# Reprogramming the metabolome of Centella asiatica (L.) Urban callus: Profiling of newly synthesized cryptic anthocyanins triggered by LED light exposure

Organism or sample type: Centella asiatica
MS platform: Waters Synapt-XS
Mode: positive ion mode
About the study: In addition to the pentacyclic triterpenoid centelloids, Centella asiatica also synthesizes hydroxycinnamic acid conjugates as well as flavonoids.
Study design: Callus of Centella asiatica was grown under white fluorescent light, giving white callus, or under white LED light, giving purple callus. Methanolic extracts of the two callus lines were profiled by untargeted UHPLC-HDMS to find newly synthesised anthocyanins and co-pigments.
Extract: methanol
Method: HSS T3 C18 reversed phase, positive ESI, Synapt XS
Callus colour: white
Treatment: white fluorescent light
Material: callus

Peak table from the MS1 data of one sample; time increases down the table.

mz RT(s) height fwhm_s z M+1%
365.134 901 3.0e2 5 - -
355.245 901 5.2e2 2 - -
470.381 902 7.4e2 3 1 42
448.396 902 4.0e2 2 - -
230.159 902 4.3e2 8 - -
514.410 902 4.2e2 2 - -
342.127 902 3.4e2 2 - -
448.400 902 3.1e2 2 - -
492.425 902 3.7e2 3 - -
170.110 902 3.2e2 26 - -
514.427 902 2.8e2 3 - -
207.141 902 2.3e2 6 - -
492.432 902 3.2e2 3 - -
342.131 904 3.9e2 1 - -
319.246 904 2.4e2 5 - -
225.151 904 2.8e2 3 - -
570.354 904 2.4e2 1 - -
655.933 905 4.9e2 3 2 84
675.467 905 2.7e2 2 2 57
677.940 905 2.5e2 2 - -
653.456 905 2.9e2 3 2 100
631.958 905 4.4e2 2 - -
631.444 905 4.2e2 3 1 31
631.433 905 4.8e2 2 2 51
523.842 905 3.6e2 1 1 38
345.271 905 3.4e2 4 1 33
360.275 905 2.3e2 10 - -
633.920 906 7.5e2 2 2 77
636.395 906 3.7e2 3 - -
158.109 906 2.6e2 5 - -
609.425 906 6.7e2 2 2 61
614.391 906 5.5e2 1 2 55
367.254 906 4.6e2 3 - -
636.417 906 2.9e2 2 - -
612.913 906 2.6e2 3 - -
248.188 906 8.6e2 45 - -
614.382 906 3.7e2 3 2 83
590.387 906 6.3e2 3 2 63
592.370 906 4.6e2 3 2 73
587.409 907 7.5e2 2 2 79
